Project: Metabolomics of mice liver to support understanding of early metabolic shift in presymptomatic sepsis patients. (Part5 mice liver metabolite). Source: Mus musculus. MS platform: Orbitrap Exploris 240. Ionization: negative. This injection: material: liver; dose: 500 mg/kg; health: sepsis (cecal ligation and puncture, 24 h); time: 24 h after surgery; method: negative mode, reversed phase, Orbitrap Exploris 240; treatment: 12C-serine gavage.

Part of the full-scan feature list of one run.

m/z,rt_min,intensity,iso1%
468.816,11.71,3.2e4,-
738.767,11.72,4.8e4,-
297.925,11.72,3.9e4,-
306.925,11.72,3.8e4,-
178.961,11.72,3.4e4,-
216.870,11.73,3.9e4,-
403.849,11.73,3.6e4,-
500.784,11.73,3.3e4,-
474.192,11.74,4.4e4,-
611.718,11.74,4.3e4,-
390.873,11.74,4.3e4,-
309.857,11.74,4.2e4,-
166.994,11.74,4.0e4,-
251.914,11.74,3.6e4,-
417.849,11.74,3.2e4,-
680.058,11.75,1.2e5,58
219.951,11.75,1.1e5,-
670.029,11.75,7.9e4,45
463.890,11.75,3.8e4,-
75.009,11.75,3.6e4,-
83.931,11.77,5.7e4,-
260.917,11.77,4.7e4,-
142.929,11.77,4.6e4,-
171.947,11.77,4.0e4,-
328.891,11.77,3.4e4,-
186.853,11.77,3.3e4,-
157.863,11.78,3.8e4,-
102.933,11.79,6.4e4,-
576.863,11.79,4.7e4,-
410.812,11.80,6.7e4,-
176.949,11.80,3.9e4,-
553.876,11.80,3.7e4,-
178.904,11.80,3.4e4,-
561.865,11.80,3.4e4,-
591.762,11.80,3.4e4,-
527.809,11.80,3.3e4,-
236.920,11.81,3.9e4,-
147.942,11.81,3.5e4,-
790.695,11.81,3.5e4,-
610.810,11.82,4.2e4,-
146.884,11.83,4.0e4,-
342.854,11.83,3.9e4,-
288.936,11.84,4.4e4,-
384.874,11.85,4.8e4,-
285.853,11.85,4.5e4,-
165.894,11.85,3.9e4,-
385.164,11.85,3.6e4,-
219.951,11.87,1.1e5,-
525.771,11.87,3.7e4,-
318.798,11.87,3.5e4,-
667.704,11.87,3.3e4,-
308.864,11.88,4.3e4,-
238.858,11.88,3.7e4,-
102.934,11.90,6.7e4,-
669.749,11.90,3.6e4,-
553.877,11.91,3.2e4,-
219.951,11.92,1.0e5,-
228.897,11.92,3.3e4,-
616.767,11.92,3.2e4,-
330.899,11.93,3.8e4,-
208.977,11.93,3.7e4,-
314.848,11.93,3.4e4,-
672.780,11.93,3.4e4,-
498.851,11.93,3.2e4,-
556.720,11.94,4.1e4,-
367.877,11.94,3.4e4,-
602.765,11.94,3.4e4,-
344.864,11.94,3.2e4,-
398.887,11.95,3.7e4,-
330.827,11.95,3.4e4,-
248.922,11.96,3.4e4,-
219.951,11.97,1.1e5,-
199.887,11.97,4.4e4,-
271.874,11.97,3.7e4,-
372.900,11.97,3.3e4,-
223.901,11.99,1.2e5,-
349.903,12.00,4.1e4,-
227.901,12.00,3.9e4,-
305.870,12.01,5.0e4,-
186.934,12.01,3.7e4,-
292.883,12.01,3.3e4,-
251.915,12.02,3.8e4,-
276.896,12.02,3.5e4,-
175.962,12.03,5.7e4,-
297.925,12.03,4.7e4,-
100.953,12.03,4.0e4,-
507.835,12.03,3.3e4,-
519.778,12.04,4.6e4,-
162.934,12.04,4.0e4,-
624.707,12.04,3.4e4,-
488.779,12.05,3.9e4,-
617.767,12.05,3.6e4,-
407.879,12.05,3.2e4,-
147.939,12.06,3.4e4,-
241.914,12.07,2.2e5,-
130.937,12.07,2.2e5,-
142.929,12.07,2.1e5,-
350.858,12.07,2.1e5,-
184.856,12.07,1.8e5,-
158.939,12.07,1.8e5,-
561.866,12.07,1.8e5,-
262.858,12.07,1.7e5,-
219.951,12.07,1.6e5,-
498.785,12.07,1.6e5,-
83.931,12.07,1.5e5,-
656.715,12.07,1.5e5,22
127.942,12.07,1.3e5,-
406.862,12.07,1.2e5,-
147.947,12.07,1.1e5,-
231.870,12.07,1.0e5,-
174.926,12.07,9.2e4,-
202.929,12.07,7.3e4,-
482.812,12.07,6.6e4,-
342.825,12.07,6.5e4,-
171.947,12.07,5.8e4,-
321.872,12.07,5.6e4,-
131.944,12.07,5.5e4,-
147.935,12.07,5.4e4,-
418.846,12.07,5.1e4,-
550.799,12.07,4.7e4,-
174.952,12.07,4.2e4,-
178.961,12.07,4.2e4,-
526.810,12.07,3.5e4,-
191.932,12.09,5.7e4,-
308.864,12.09,3.9e4,-
294.880,12.09,3.9e4,-
102.933,12.11,9.5e4,-
141.936,12.11,3.5e4,-
289.895,12.12,4.4e4,-
159.887,12.12,3.9e4,-
594.838,12.12,3.3e4,-
324.846,12.13,3.2e4,-
223.901,12.14,1.5e5,-
102.934,12.14,8.0e4,-
604.792,12.14,5.5e4,-
342.854,12.15,4.2e4,-
426.829,12.15,3.6e4,-
173.876,12.17,3.4e4,-
292.883,12.17,3.2e4,-
557.871,12.18,5.1e4,-
591.762,12.18,3.7e4,-
464.164,12.18,3.7e4,-
539.826,12.18,3.4e4,-
372.901,12.19,5.2e4,-
451.808,12.19,4.9e4,-
606.039,12.19,4.8e4,-
418.845,12.19,3.7e4,-
260.902,12.19,3.5e4,-
657.718,12.19,3.5e4,-
290.890,12.20,4.6e4,-
579.813,12.20,3.9e4,-
306.924,12.20,3.3e4,-
348.839,12.22,3.5e4,-
101.981,12.22,3.3e4,-
181.907,12.22,3.2e4,-
327.906,12.23,4.1e4,-
155.897,12.23,3.3e4,-
573.789,12.24,5.5e4,-
320.834,12.24,4.2e4,-
598.854,12.24,4.1e4,-
561.866,12.24,3.6e4,-
667.704,12.24,3.5e4,-
189.940,12.24,3.3e4,-
102.934,12.25,8.4e4,-
284.878,12.25,3.7e4,-
178.949,12.25,3.4e4,-
333.865,12.26,3.2e4,-
462.878,12.29,8.6e4,-
678.796,12.29,3.5e4,-
468.816,12.29,3.4e4,-
463.890,12.30,4.2e4,-
393.894,12.30,3.8e4,-
256.868,12.30,3.5e4,-
186.853,12.30,3.5e4,-
610.810,12.31,4.4e4,-
147.939,12.31,3.6e4,-
553.876,12.32,4.5e4,-
297.925,12.32,4.0e4,-
624.755,12.32,3.7e4,-
166.994,12.32,3.7e4,-
276.896,12.32,3.3e4,-
223.901,12.34,1.0e5,-
489.826,12.34,5.1e4,-
673.742,12.34,4.7e4,-
527.808,12.34,3.4e4,-
744.785,12.34,3.2e4,-
262.858,12.34,3.2e4,-
147.935,12.35,3.5e4,-
518.831,12.35,3.3e4,-
466.795,12.35,3.3e4,-
325.907,12.36,4.0e4,-
217.872,12.36,3.2e4,-
146.884,12.37,3.7e4,-
611.717,12.37,3.6e4,-
793.691,12.38,3.9e4,-
212.921,12.39,5.7e4,-
104.929,12.39,4.2e4,-
474.192,12.40,8.5e4,-
454.135,12.40,7.1e4,-
456.132,12.40,5.3e4,-
202.929,12.40,3.5e4,-
357.922,12.40,3.4e4,-
487.170,12.40,3.3e4,-
464.164,12.41,9.5e4,-
102.933,12.42,7.8e4,-
462.878,12.42,6.3e4,-
251.915,12.44,4.3e4,-
271.874,12.44,4.1e4,-
174.952,12.44,3.8e4,-
290.890,12.44,3.7e4,-
619.766,12.44,3.7e4,-
131.944,12.44,3.2e4,-
130.984,12.45,4.2e4,-
318.798,12.45,4.1e4,-
102.934,12.47,7.2e4,-
390.872,12.47,3.7e4,-
398.887,12.47,3.7e4,-
474.781,12.48,4.1e4,-
299.825,12.48,3.8e4,-
335.881,12.48,3.4e4,-
550.800,12.49,4.5e4,-
156.895,12.49,3.8e4,-
519.778,12.49,3.6e4,-
292.883,12.49,3.4e4,-
343.893,12.50,3.8e4,-
173.876,12.50,3.5e4,-
233.890,12.51,5.5e4,-
203.074,12.51,4.6e4,-
579.813,12.51,3.8e4,-
654.721,12.51,3.6e4,-
617.768,12.51,3.5e4,-
114.949,12.52,4.0e4,-
418.846,12.52,3.4e4,-
102.934,12.53,7.6e4,-
218.952,12.53,3.3e4,-
155.897,12.55,3.8e4,-
159.887,12.55,3.7e4,-
384.874,12.55,3.6e4,-
556.720,12.56,3.8e4,-
346.864,12.57,4.6e4,-
437.814,12.57,3.5e4,-
223.901,12.58,1.2e5,-
591.762,12.59,3.3e4,-
308.864,12.60,4.4e4,-
199.887,12.61,3.4e4,-
262.858,12.61,3.3e4,-
231.871,12.62,4.3e4,-
274.960,12.62,3.8e4,-
594.839,12.62,3.5e4,-
790.695,12.62,3.4e4,-
101.981,12.62,3.3e4,-
462.878,12.63,6.3e4,-
89.941,12.64,5.3e4,-
209.919,12.64,3.9e4,-
450.842,12.64,3.7e4,-
667.704,12.64,3.7e4,-
219.845,12.65,5.1e4,-
610.810,12.65,4.1e4,-
348.839,12.65,4.0e4,-
417.849,12.65,3.9e4,-
257.920,12.65,3.8e4,-
793.691,12.65,3.7e4,-
318.798,12.68,3.8e4,-
98.939,12.69,1.8e5,-
134.895,12.69,1.4e5,-
241.914,12.69,1.2e5,-
83.931,12.69,1.2e5,-
200.859,12.69,1.1e5,-
102.933,12.69,9.9e4,-
271.874,12.69,5.8e4,-
142.929,12.69,5.5e4,-
235.827,12.69,5.1e4,-
131.935,12.69,4.3e4,-
181.907,12.69,3.4e4,-
278.890,12.70,5.3e4,-
679.704,12.70,4.3e4,-
162.934,12.70,4.3e4,-
358.841,12.70,3.4e4,-
340.203,12.70,3.2e4,-
483.792,12.71,4.4e4,-
147.935,12.71,3.3e4,-
500.784,12.72,4.1e4,-
561.865,12.72,3.2e4,-
462.878,12.73,6.2e4,-
550.800,12.73,4.1e4,-
266.896,12.73,3.7e4,-
261.881,12.73,3.2e4,-
102.934,12.74,8.8e4,-
327.831,12.74,4.5e4,-
527.808,12.74,4.0e4,-
591.762,12.74,3.9e4,-
187.098,12.74,3.4e4,-
403.849,12.74,3.4e4,-
260.917,12.75,5.2e4,-
611.717,12.75,4.1e4,-
498.851,12.75,3.2e4,-
238.859,12.76,3.5e4,-
186.934,12.76,3.2e4,-
216.870,12.77,3.6e4,-
182.902,12.79,3.7e4,-
367.877,12.80,3.4e4,-
147.939,12.80,3.3e4,-
624.755,12.81,4.0e4,-
357.922,12.81,3.8e4,-
166.994,12.81,3.4e4,-
219.951,12.82,1.3e5,-
672.780,12.82,4.3e4,-
178.961,12.83,3.9e4,-
530.792,12.83,3.7e4,-
553.875,12.83,3.6e4,-
204.018,12.84,3.9e4,-
594.838,12.84,3.3e4,-
256.921,12.84,3.3e4,-
133.907,12.85,2.0e5,-
223.901,12.85,1.2e5,-
184.890,12.85,4.4e4,-
350.858,12.85,3.6e4,-
204.974,12.85,3.5e4,-
193.840,12.86,3.6e4,-
223.951,12.87,5.3e4,-
451.808,12.87,3.9e4,-
181.907,12.87,3.4e4,-
790.697,12.87,3.3e4,-
462.878,12.88,6.2e4,-
624.708,12.88,3.5e4,-
667.704,12.88,3.5e4,-
518.831,12.88,3.4e4,-
100.953,12.88,3.4e4,-
333.865,12.88,3.3e4,-
191.932,12.89,5.3e4,-
464.803,12.89,3.4e4,-
355.850,12.91,4.0e4,-
117.000,12.91,3.4e4,-
204.897,12.91,3.4e4,-
274.960,12.92,3.9e4,-
147.935,12.92,3.9e4,-
556.720,12.92,3.5e4,-
131.944,12.93,3.5e4,-
145.924,12.94,2.1e5,-
212.911,12.94,2.0e5,-
134.895,12.94,1.6e5,-
183.856,12.94,1.5e5,-
223.901,12.94,1.1e5,-
199.851,12.94,1.0e5,-
241.914,12.94,8.9e4,-
142.929,12.94,6.4e4,-
165.894,12.94,5.5e4,-
262.859,12.94,4.5e4,-
748.723,12.94,3.6e4,-
437.814,12.95,3.4e4,-
102.933,12.96,7.1e4,-
412.192,12.97,1.3e5,-
201.866,12.97,7.6e4,-
197.924,12.97,5.3e4,-
597.791,12.97,5.1e4,-
426.829,12.97,5.0e4,-
180.919,12.97,3.8e4,-
528.134,12.98,4.4e4,-
231.871,12.98,4.1e4,-
372.901,12.98,3.6e4,-
544.819,12.98,3.3e4,-
672.781,12.99,4.3e4,-
517.779,12.99,3.4e4,-
766.054,13.00,1.0e5,36
429.267,13.00,5.9e4,-
526.137,13.00,5.4e4,-
154.974,13.00,4.1e4,-
445.239,13.00,3.4e4,-
451.808,13.00,3.2e4,-
477.141,13.02,1.4e5,28
474.192,13.02,1.3e5,33
219.952,13.02,1.1e5,-
487.170,13.02,8.2e4,46
756.024,13.02,6.4e4,-
546.195,13.02,5.3e4,-
458.129,13.02,4.9e4,-
517.242,13.02,4.2e4,-
503.156,13.02,4.0e4,-
542.180,13.02,3.7e4,-
536.166,13.03,7.7e4,-
492.109,13.03,5.5e4,-
490.112,13.03,5.2e4,-
463.890,13.03,4.0e4,-
620.123,13.03,3.7e4,-
398.887,13.03,3.4e4,-
553.876,13.04,3.3e4,-
679.705,13.04,3.3e4,-
219.951,13.05,1.2e5,-
260.917,13.06,4.3e4,-
166.994,13.06,3.8e4,-
246.908,13.06,3.2e4,-
221.954,13.06,3.2e4,-
524.775,13.07,4.7e4,-
198.932,13.08,4.6e4,-
418.846,13.08,3.8e4,-
384.874,13.08,3.8e4,-
171.947,13.09,6.6e4,-
527.808,13.09,4.1e4,-
114.949,13.09,3.8e4,-
202.929,13.09,3.3e4,-
